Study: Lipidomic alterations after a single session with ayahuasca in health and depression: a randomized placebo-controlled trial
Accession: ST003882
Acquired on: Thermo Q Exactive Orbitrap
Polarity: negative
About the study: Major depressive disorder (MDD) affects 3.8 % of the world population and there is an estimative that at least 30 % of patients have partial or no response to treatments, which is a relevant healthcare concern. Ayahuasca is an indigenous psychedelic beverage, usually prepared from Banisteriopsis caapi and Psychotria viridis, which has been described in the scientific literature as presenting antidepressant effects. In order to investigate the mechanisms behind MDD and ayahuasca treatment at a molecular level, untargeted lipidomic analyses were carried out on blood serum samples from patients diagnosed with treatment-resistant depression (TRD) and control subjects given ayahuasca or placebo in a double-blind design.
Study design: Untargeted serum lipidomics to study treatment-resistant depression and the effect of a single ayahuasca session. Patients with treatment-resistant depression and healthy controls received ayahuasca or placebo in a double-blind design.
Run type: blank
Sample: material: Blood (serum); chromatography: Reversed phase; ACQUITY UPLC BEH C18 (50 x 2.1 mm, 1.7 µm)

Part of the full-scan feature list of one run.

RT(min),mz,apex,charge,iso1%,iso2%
1.43,352.8837,5.9e4,-,-,-
1.43,192.1394,5.6e4,-,-,-
1.43,387.2025,5.6e4,-,-,-
1.44,412.9050,1.8e5,-,-,-
1.44,116.0798,6.8e4,-,-,-
1.45,141.0617,1.7e5,-,-,-
1.45,512.8638,6.7e4,-,-,-
1.46,227.0925,6.1e4,-,-,-
1.46,543.2843,5.7e4,-,-,-
1.48,450.8352,5.9e4,-,-,-
1.49,178.1238,5.3e4,-,-,-
1.49,153.0922,5.1e4,-,-,-
1.51,146.9718,1.2e5,-,-,-
1.51,473.2180,1.0e5,-,-,-
1.51,141.0275,6.8e4,-,-,-
1.51,516.8099,5.7e4,-,-,-
1.54,141.0115,3.3e5,-,-,-
1.54,140.9726,1.6e5,-,-,-
1.54,279.9178,1.4e5,-,-,-
1.54,125.9002,1.2e5,-,-,-
1.54,340.2031,7.1e4,-,-,-
1.54,361.1869,5.6e4,-,-,-
1.54,389.1813,5.5e4,-,-,-
1.55,448.1741,1.5e5,1,30,-
1.55,421.1552,1.2e5,-,-,-
1.55,445.1993,1.0e5,-,-,-
1.58,192.9585,5.9e4,-,-,-
1.58,184.0978,5.7e4,-,-,-
1.58,333.1555,5.4e4,-,-,-
1.58,359.2078,5.4e4,-,-,-
1.58,343.1760,5.3e4,-,-,-
1.58,213.1134,5.2e4,-,-,-
1.59,139.0071,5.2e4,-,-,-
1.60,401.2180,6.5e4,-,-,-
1.60,141.0283,6.4e4,-,-,-
1.60,357.1920,5.2e4,-,-,-
1.61,225.1496,6.2e4,-,-,-
1.61,202.0264,5.6e4,-,-,-
1.62,140.9733,1.6e5,-,-,-
1.62,219.0072,6.4e4,-,-,-
1.62,360.8786,5.2e4,-,-,-
1.64,141.0118,3.1e5,-,-,-
1.64,382.9416,5.1e4,-,-,-
1.65,215.1652,5.5e4,-,-,-
1.65,280.2364,5.5e4,-,-,-
1.65,451.8750,5.4e4,-,-,-
1.66,373.0103,5.4e4,-,-,-
1.67,375.1661,6.5e4,-,-,-
1.70,122.0248,6.0e4,-,-,-
1.70,389.1817,5.4e4,-,-,-
1.71,144.0277,1.2e5,-,-,-
1.71,225.1131,5.9e4,-,-,-
1.71,347.8782,5.3e4,-,-,-
1.72,165.0556,5.7e4,-,-,-
1.72,416.8839,5.6e4,-,-,-
1.74,209.0671,5.6e4,-,-,-
1.75,245.1028,5.5e4,-,-,-
1.75,303.1451,5.3e4,-,-,-
1.76,301.1293,5.5e4,-,-,-
1.77,113.0245,6.0e4,-,-,-
1.79,146.9719,1.2e5,-,-,-
1.79,153.0922,6.1e4,-,-,-
1.81,140.9718,1.5e5,-,-,-
1.81,274.8795,8.1e4,-,-,-
1.81,251.1483,5.5e4,-,-,-
1.81,226.1449,5.4e4,-,-,-
1.82,167.0713,5.8e4,-,-,-
1.82,361.1868,5.5e4,-,-,-
1.82,334.9385,5.1e4,-,-,-
1.84,175.9542,6.0e4,-,-,-
1.85,470.8855,5.9e4,-,-,-
1.85,116.9345,5.3e4,-,-,-
1.86,392.8511,7.3e4,-,-,-
1.86,276.9684,5.7e4,-,-,-
1.86,176.9836,5.3e4,-,-,-
1.86,352.8572,5.2e4,-,-,-
1.87,141.0116,3.3e5,-,-,-
1.87,128.0354,6.2e4,-,-,-
1.87,516.8093,5.5e4,-,-,-
1.89,144.0277,1.3e5,-,-,-
1.89,146.9610,1.1e5,-,-,-
1.89,125.9002,1.0e5,-,-,-
1.89,331.1763,5.5e4,-,-,-
1.91,255.1240,7.0e4,-,-,-
1.91,440.9491,5.5e4,-,-,-
1.92,141.0115,3.4e5,-,-,-
1.92,149.0607,7.6e4,-,-,-
1.92,345.1554,6.7e4,-,-,-
1.94,248.0800,6.9e4,-,-,-
1.94,230.9166,5.8e4,-,-,-
1.94,139.0231,5.8e4,-,-,-
1.94,259.1551,5.5e4,-,-,-
1.94,476.8507,5.1e4,-,-,-
1.95,259.1188,6.8e4,-,-,-
1.95,283.1916,6.1e4,-,-,-
1.95,287.0446,5.3e4,-,-,-
1.95,469.0293,5.2e4,-,-,-
1.96,285.2072,6.7e4,-,-,-
1.96,213.1134,6.4e4,-,-,-
1.97,172.9500,7.7e4,-,-,-
1.97,374.9487,7.1e4,-,-,-
1.97,371.1705,6.7e4,-,-,-
1.97,357.9746,6.6e4,-,-,-
1.97,415.2338,5.7e4,-,-,-
1.98,141.0625,1.5e5,-,-,-
1.98,282.2521,7.4e4,-,-,-
1.98,229.1081,7.1e4,-,-,-
1.98,475.8536,6.6e4,-,-,-
1.98,197.1183,5.5e4,-,-,-
2.00,171.0663,6.2e4,-,-,-
2.00,387.2025,6.1e4,-,-,-
2.01,146.9612,7.6e4,-,-,-
2.01,313.2387,5.3e4,-,-,-
2.01,184.0979,5.3e4,-,-,-
2.01,513.8380,5.2e4,-,-,-
2.02,140.9723,1.6e5,-,-,-
2.02,394.9026,5.1e4,-,-,-
2.03,267.2331,5.6e4,-,-,-
2.03,199.0527,5.3e4,-,-,-
2.06,125.9002,9.7e4,-,-,-
2.06,430.8608,7.7e4,-,-,-
2.07,131.0350,6.0e4,-,-,-
2.08,141.0612,1.5e5,-,-,-
2.10,223.0285,5.5e4,-,-,-
2.10,280.2364,5.2e4,-,-,-
2.11,303.1449,5.8e4,-,-,-
2.11,213.0769,5.5e4,-,-,-
2.11,225.1132,5.3e4,-,-,-
2.12,209.0671,5.1e4,-,-,-
2.12,169.1235,5.1e4,-,-,-
2.13,573.8049,5.8e4,-,-,-
2.15,226.1450,5.8e4,-,-,-
2.15,139.0766,5.6e4,-,-,-
2.15,146.9739,5.5e4,-,-,-
2.16,141.0122,2.7e5,-,-,-
2.16,231.0873,5.9e4,-,-,-
2.16,382.9414,5.5e4,-,-,-
2.17,340.2031,7.7e4,-,-,-
2.17,258.9164,5.3e4,-,-,-
2.18,125.9002,9.2e4,-,-,-
2.20,319.0339,8.2e4,-,-,-
2.21,146.9612,1.1e5,-,-,-
2.22,146.9184,6.3e4,-,-,-
2.23,136.9360,8.2e4,-,-,-
2.23,370.9232,5.7e4,-,-,-
2.23,452.2941,5.4e4,-,-,-
2.23,495.8279,5.2e4,-,-,-
2.23,174.9469,5.1e4,-,-,-
2.25,572.8056,1.5e5,-,-,-
2.25,142.9098,7.8e4,-,-,-
2.25,172.9500,7.1e4,-,-,-
2.25,357.9747,5.9e4,-,-,-
2.25,394.9027,5.7e4,-,-,-
2.25,230.9166,5.1e4,-,-,-
2.25,294.1793,5.1e4,-,-,-
2.26,146.9598,1.1e5,-,-,-
2.26,392.8510,7.6e4,-,-,-
2.26,376.9439,5.8e4,-,-,-
2.26,197.1183,5.5e4,-,-,-
2.27,144.0277,1.1e5,-,-,-
2.28,279.9179,9.4e4,-,-,-
2.28,431.8349,6.0e4,-,-,-
2.28,128.0354,5.3e4,-,-,-
2.28,382.9149,5.2e4,-,-,-
2.29,172.9656,8.0e4,-,-,-
2.29,357.1918,6.0e4,-,-,-
2.29,155.0070,5.5e4,-,-,-
2.31,243.1601,6.4e4,-,-,-
2.32,146.9719,1.1e5,-,-,-
2.32,381.0328,5.1e4,-,-,-
2.33,125.9002,1.0e5,-,-,-
2.33,235.9210,6.3e4,-,-,-
2.33,283.1552,5.9e4,-,-,-
2.34,229.1444,7.0e4,-,-,-
2.34,327.0005,6.6e4,-,-,-
2.34,257.1032,6.3e4,-,-,-
2.36,310.9565,5.8e4,-,-,-
2.36,471.8829,5.8e4,-,-,-
2.37,303.1451,6.6e4,-,-,-
2.37,253.1445,6.1e4,-,-,-
2.37,516.8097,5.4e4,-,-,-
2.37,416.8844,5.4e4,-,-,-
2.39,165.0193,7.0e4,-,-,-
2.39,147.9702,5.3e4,-,-,-
2.39,334.9385,5.3e4,-,-,-
2.41,146.9612,7.5e4,-,-,-
2.41,431.2287,5.8e4,-,-,-
2.42,360.8789,7.7e4,-,-,-
2.42,172.9655,7.4e4,-,-,-
2.42,275.9713,6.9e4,-,-,-
2.42,113.0245,5.5e4,-,-,-
2.43,343.1761,7.3e4,-,-,-
2.43,389.1818,6.0e4,-,-,-
2.44,467.3132,1.5e5,-,-,-
2.44,155.0082,5.9e4,-,-,-
2.46,494.8281,1.3e5,-,-,-
2.46,239.0955,6.1e4,-,-,-
2.47,470.8849,6.0e4,-,-,-
2.48,172.9655,8.3e4,-,-,-
2.48,171.0663,6.0e4,-,-,-
2.48,412.8243,5.8e4,-,-,-
2.48,347.1710,5.5e4,-,-,-
2.49,141.0116,2.7e5,-,-,-
2.49,251.1482,5.7e4,-,-,-
2.49,513.8383,5.2e4,-,-,-
2.50,146.9598,1.1e5,-,-,-
2.50,301.1656,5.6e4,-,-,-
2.52,290.1693,6.6e4,-,-,-
2.52,371.1703,5.4e4,-,-,-
2.52,122.0248,5.3e4,-,-,-
2.54,117.0194,7.7e4,-,-,-
2.55,140.9735,1.3e5,-,-,-
2.55,452.8724,8.2e4,-,-,-
2.55,632.7716,7.2e4,-,-,-
2.55,297.0080,5.3e4,-,-,-
2.57,125.9001,9.0e4,-,-,-
2.58,141.0117,2.6e5,-,-,-
2.58,470.8281,9.7e4,-,-,-
2.58,141.0261,7.5e4,-,-,-
2.58,146.9184,5.8e4,-,-,-
2.58,127.8973,5.1e4,-,-,-
2.58,257.2397,5.1e4,-,-,-
2.59,225.1133,7.7e4,-,-,-
2.60,313.8988,6.6e4,-,-,-
2.60,197.0204,5.6e4,-,-,-
2.62,172.9497,6.4e4,-,-,-
2.62,470.8852,6.2e4,-,-,-
2.62,289.1296,5.4e4,-,-,-
2.64,141.0115,2.6e5,-,-,-
2.64,140.9717,1.4e5,-,-,-
2.64,139.0231,6.3e4,-,-,-
2.64,394.9027,6.3e4,-,-,-
2.64,211.0977,5.1e4,-,-,-
2.65,367.8857,6.7e4,-,-,-
2.65,432.8325,5.7e4,-,-,-
2.67,283.1917,7.0e4,-,-,-
2.67,230.0282,5.6e4,-,-,-
2.67,412.9165,5.2e4,-,-,-
2.68,371.8683,2.1e5,-,-,-
2.68,274.8795,8.2e4,-,-,-
2.68,213.1133,6.9e4,-,-,-
2.69,352.8573,7.4e4,-,-,-
2.69,259.1552,6.8e4,-,-,-
2.69,226.1450,5.4e4,-,-,-
2.70,279.9180,1.5e5,-,-,-
2.70,130.0873,6.7e4,-,-,-
2.70,452.2944,6.6e4,-,-,-
2.70,172.9502,6.5e4,-,-,-
2.70,333.1556,5.2e4,-,-,-
2.72,415.2335,6.0e4,-,-,-
2.74,550.7691,5.7e4,-,-,-
2.74,225.1497,5.3e4,-,-,-
2.75,212.9285,5.1e4,-,-,-
2.78,125.9001,9.1e4,-,-,-
2.78,231.0874,5.6e4,-,-,-
2.78,182.9886,5.4e4,-,-,-
2.79,574.8032,6.0e4,-,-,-
2.79,184.0979,5.9e4,-,-,-
2.80,295.8879,5.6e4,-,-,-
2.80,367.8858,5.5e4,-,-,-
2.81,350.8502,7.2e4,-,-,-
2.81,628.7463,6.5e4,-,-,-
2.81,229.1081,5.6e4,-,-,-
2.81,259.1188,5.4e4,-,-,-
2.83,516.8099,6.0e4,-,-,-
2.84,401.2180,7.0e4,-,-,-
2.85,146.9723,1.0e5,-,-,-
2.85,215.1652,8.4e4,-,-,-
2.85,197.1184,6.7e4,-,-,-
2.86,372.8652,1.5e5,-,-,-
2.86,508.8127,1.3e5,-,-,-
2.88,153.0922,6.1e4,-,-,-
2.88,382.9414,5.9e4,-,-,-
2.89,131.0350,6.8e4,-,-,-
2.89,202.0263,6.0e4,-,-,-
2.90,371.1702,5.7e4,-,-,-
2.90,280.2364,5.7e4,-,-,-
2.91,141.0118,2.7e5,-,-,-
2.91,512.8386,1.4e5,-,-,-
2.91,141.0625,1.2e5,-,-,-
2.91,146.9612,8.6e4,-,-,-
2.91,294.9426,7.7e4,-,-,-
2.91,285.2072,5.5e4,-,-,-
2.91,361.1868,5.2e4,-,-,-
2.93,279.9183,6.9e4,-,-,-
2.93,253.1445,5.9e4,-,-,-
2.93,243.1600,5.7e4,-,-,-
2.93,213.0769,5.4e4,-,-,-
2.94,248.0799,1.1e5,-,-,-
2.94,290.8836,7.5e4,-,-,-
2.94,172.9501,6.9e4,-,-,-
2.94,231.9436,5.4e4,-,-,-
2.95,173.0455,7.5e4,-,-,-
2.95,146.9184,6.3e4,-,-,-
2.96,140.9724,1.4e5,-,-,-
2.96,230.0282,6.3e4,-,-,-
2.98,430.8355,1.7e5,-,-,-
2.98,310.9565,6.0e4,-,-,-
2.98,376.9440,5.9e4,-,-,-
2.99,287.0446,5.4e4,-,-,-
3.00,412.8245,7.3e4,-,-,-
3.00,258.9164,6.5e4,-,-,-
3.00,113.0245,5.3e4,-,-,-
3.01,370.9231,5.7e4,-,-,-
3.04,141.0114,2.6e5,-,-,-
3.04,313.8988,6.3e4,-,-,-
3.05,351.2207,5.5e4,-,-,-
3.06,347.8782,1.0e5,-,-,-
3.06,128.0047,6.4e4,-,-,-
3.07,123.0565,6.1e4,-,-,-
3.09,357.1919,8.9e4,-,-,-
3.09,319.0338,6.8e4,-,-,-
3.10,547.8629,9.0e4,-,-,-
3.10,227.0926,7.5e4,-,-,-
3.10,213.1135,6.7e4,-,-,-
3.11,381.0330,5.7e4,-,-,-
3.11,126.9872,5.5e4,-,-,-
3.11,122.0248,5.3e4,-,-,-
3.11,410.1622,5.2e4,-,-,-
3.12,361.1868,6.6e4,-,-,-
3.12,358.9517,5.9e4,-,-,-
3.14,146.9720,1.1e5,-,-,-
3.14,329.1605,6.5e4,-,-,-
3.14,127.8973,5.9e4,-,-,-
3.14,519.2798,5.3e4,-,-,-
3.15,229.1081,6.2e4,-,-,-
3.16,442.8666,1.7e5,-,-,-
3.16,127.0401,1.3e5,-,-,-
3.16,257.2397,6.8e4,-,-,-
3.16,470.8852,6.6e4,-,-,-
3.16,282.2521,6.3e4,-,-,-
3.16,172.9502,6.0e4,-,-,-
3.16,375.1661,6.0e4,-,-,-
3.17,448.8463,1.0e5,-,-,-
3.17,155.1077,8.8e4,-,-,-
3.17,426.8527,8.7e4,-,-,-
3.17,286.9509,7.5e4,-,-,-
3.17,147.0134,6.6e4,-,-,-
3.17,371.1708,5.6e4,-,-,-
3.18,136.9360,8.1e4,-,-,-
3.18,418.3256,5.3e4,-,-,-
3.20,172.1061,6.8e4,-,-,-
3.20,171.0663,6.5e4,-,-,-
3.20,261.1345,5.6e4,-,-,-
3.20,141.0263,5.3e4,-,-,-
3.20,147.9702,5.2e4,-,-,-
3.21,257.1032,7.2e4,-,-,-
3.21,127.0764,6.3e4,-,-,-
3.21,218.0429,6.0e4,-,-,-
3.22,469.8855,2.5e5,-,-,-
3.22,217.0870,1.6e5,-,-,-
3.22,235.9209,7.0e4,-,-,-
3.22,149.0095,6.0e4,-,-,-
3.22,301.1657,5.6e4,-,-,-
3.22,259.1187,5.5e4,-,-,-
3.23,216.9163,1.7e5,-,-,-
3.23,472.9171,1.2e5,-,-,-
3.23,216.9852,7.2e4,-,-,-
3.23,443.8666,6.4e4,-,-,-
3.23,165.0193,5.2e4,-,-,-
3.25,216.9884,1.6e5,-,-,-
3.25,146.9611,1.0e5,-,-,-
3.25,230.9346,7.4e4,-,-,-
3.25,410.1619,7.1e4,-,-,-
3.25,540.3213,5.6e4,-,-,-
3.25,450.8808,5.5e4,-,-,-
3.25,209.0672,5.3e4,-,-,-
3.26,408.8696,1.6e5,-,-,-
3.26,302.9990,1.2e5,-,-,-
3.26,146.9728,1.1e5,-,-,-
3.26,214.9685,7.4e4,-,-,-
3.26,221.8004,6.1e4,-,-,-
3.26,361.1868,5.2e4,-,-,-
3.26,403.1968,5.1e4,-,-,-
3.27,194.9557,2.4e5,-,-,-
3.27,194.9281,1.0e5,-,-,-
3.27,488.9366,7.0e4,-,-,-
3.27,368.9027,6.0e4,-,-,-
3.27,471.8830,5.7e4,-,-,-
3.28,336.8937,1.2e5,-,-,-
3.28,468.8368,9.2e4,-,-,-
3.28,494.8993,5.6e4,-,-,-
3.28,436.8586,5.5e4,-,-,-
3.30,442.9797,1.2e5,-,-,-
3.30,412.9503,1.1e5,-,-,-
3.30,216.9844,8.4e4,-,-,-
3.30,303.1451,7.4e4,-,-,-
3.30,313.1654,7.1e4,-,-,-
3.30,212.8346,6.6e4,-,-,-
3.30,225.1495,5.7e4,-,-,-
3.31,314.9803,2.1e5,-,-,-
3.31,568.9480,9.3e4,-,-,-
3.31,333.1555,7.0e4,-,-,-
3.31,299.1498,6.8e4,-,-,-
3.31,331.1763,6.7e4,-,-,-
3.31,654.8076,6.7e4,-,-,-
3.31,285.2074,5.3e4,-,-,-
3.31,146.9190,5.2e4,-,-,-
3.32,532.9812,2.3e5,-,-,-
3.32,614.9843,1.4e5,-,-,-
